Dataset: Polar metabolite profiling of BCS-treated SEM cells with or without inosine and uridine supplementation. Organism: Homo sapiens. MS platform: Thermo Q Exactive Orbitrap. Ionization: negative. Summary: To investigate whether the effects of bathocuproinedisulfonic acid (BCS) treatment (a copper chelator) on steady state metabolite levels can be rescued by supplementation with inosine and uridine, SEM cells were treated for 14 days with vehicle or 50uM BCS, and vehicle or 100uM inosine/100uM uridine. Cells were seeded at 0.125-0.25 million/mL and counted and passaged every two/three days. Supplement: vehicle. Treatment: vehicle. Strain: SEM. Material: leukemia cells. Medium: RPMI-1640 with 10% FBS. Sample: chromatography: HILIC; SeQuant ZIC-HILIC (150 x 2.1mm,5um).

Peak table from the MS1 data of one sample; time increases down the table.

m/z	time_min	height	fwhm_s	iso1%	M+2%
231.992	15.43	2.0e4	6	-	-
197.098	15.43	2.0e4	19	-	-
138.003	15.45	5.6e4	32	-	-
444.965	15.45	5.6e4	15	-	-
258.893	15.45	2.5e4	18	-	-
430.864	15.45	2.2e4	30	-	-
127.078	15.45	2.1e4	18	-	-
365.008	15.45	1.9e4	10	-	-
102.020	15.45	1.8e4	7	-	-
444.948	15.47	2.7e5	23	-	-
245.954	15.47	7.7e4	29	-	-
184.992	15.47	4.8e4	24	-	-
360.888	15.47	2.0e4	10	-	-
205.000	15.47	1.7e4	10	-	-
135.972	15.47	1.7e4	7	-	-
138.972	15.49	2.3e4	48	-	-
261.025	15.49	2.3e4	15	-	-
136.005	15.49	2.1e4	26	-	-
201.982	15.49	2.1e4	19	-	-
103.040	15.49	2.0e4	24	-	-
112.989	15.51	1.8e5	11	-	-
298.914	15.51	8.2e4	164	-	-
446.943	15.51	4.7e4	21	-	-
333.046	15.51	1.5e4	12	-	-
445.951	15.53	4.5e4	26	-	-
395.172	15.53	2.3e4	19	-	-
260.918	15.53	1.7e4	24	-	-
310.878	15.53	1.6e4	12	-	-
128.037	15.55	6.0e5	11	-	-
337.041	15.55	2.8e4	40	-	-
197.997	15.55	2.6e4	16	-	-
288.975	15.55	2.5e4	90	-	-
169.099	15.55	2.1e4	15	-	-
269.212	15.55	1.8e4	15	-	-
214.072	15.55	1.8e4	12	-	-
365.036	15.55	1.7e4	7	-	-
258.921	15.57	1.5e5	235	-	-
328.031	15.57	3.1e4	24	-	-
184.962	15.57	2.9e4	44	-	-
177.093	15.57	2.1e4	114	-	-
389.475	15.59	1.0e5	28	-	-
359.026	15.59	4.8e4	21	-	-
206.031	15.59	2.4e4	6	-	-
408.003	15.59	2.0e4	12	-	-
371.974	15.61	3.1e4	152	-	-
391.982	15.61	2.5e4	37	-	-
244.994	15.61	2.3e4	12	-	-
184.980	15.61	2.3e4	41	-	-
112.939	15.61	2.0e4	11	-	-
224.916	15.61	1.7e4	12	-	-
96.960	15.63	5.8e5	74	-	-
80.965	15.63	5.4e5	27	-	-
127.005	15.63	3.9e5	12	-	-
570.998	15.63	1.0e5	88	-	-
336.898	15.63	7.6e4	112	-	-
350.861	15.63	5.0e4	82	-	-
143.036	15.63	2.1e4	64	-	-
276.016	15.63	2.0e4	12	-	-
161.037	15.63	1.7e4	16	-	-
309.984	15.63	1.7e4	12	-	-
450.948	15.63	1.7e4	9	-	-
183.114	15.63	1.5e4	10	-	-
89.024	15.65	3.0e5	115	-	-
247.987	15.65	3.2e4	34	-	-
390.474	15.65	3.0e4	19	-	-
175.087	15.65	2.3e4	41	-	-
206.047	15.65	2.1e4	56	-	-
329.925	15.65	1.9e4	12	-	-
250.145	15.65	1.8e4	18	-	-
135.972	15.65	1.7e4	16	-	-
484.879	15.65	1.6e4	16	-	-
779.961	15.67	1.0e5	39	30	27
185.970	15.67	2.2e4	43	-	-
167.000	15.67	1.9e4	37	-	-
112.989	15.69	1.7e5	7	-	-
790.940	15.69	4.4e4	57	-	-
88.040	15.69	2.5e4	92	-	-
207.030	15.69	2.4e4	11	-	-
426.022	15.69	2.1e4	6	-	-
288.909	15.69	1.7e4	18	-	-
572.001	15.71	2.9e4	55	-	-
501.215	15.71	2.6e4	39	-	-
376.861	15.71	2.0e4	34	-	-
261.061	15.71	2.0e4	24	-	-
211.984	15.71	1.9e4	66	-	-
458.909	15.71	1.8e4	26	-	-
175.040	15.71	1.6e4	10	-	-
277.943	15.73	1.5e5	90	-	-
389.975	15.73	3.4e4	21	-	-
178.016	15.73	2.3e4	78	-	-
175.018	15.75	4.7e4	24	-	-
94.977	15.75	2.6e4	13	-	-
94.978	15.75	2.0e4	5	-	-
233.031	15.75	2.0e4	21	-	-
102.020	15.75	1.9e4	9	-	-
297.917	15.75	1.8e4	32	-	-
181.993	15.75	1.8e4	13	-	-
145.015	15.77	4.2e5	11	-	-
405.031	15.77	9.3e4	17	-	-
282.993	15.77	3.0e4	93	-	-
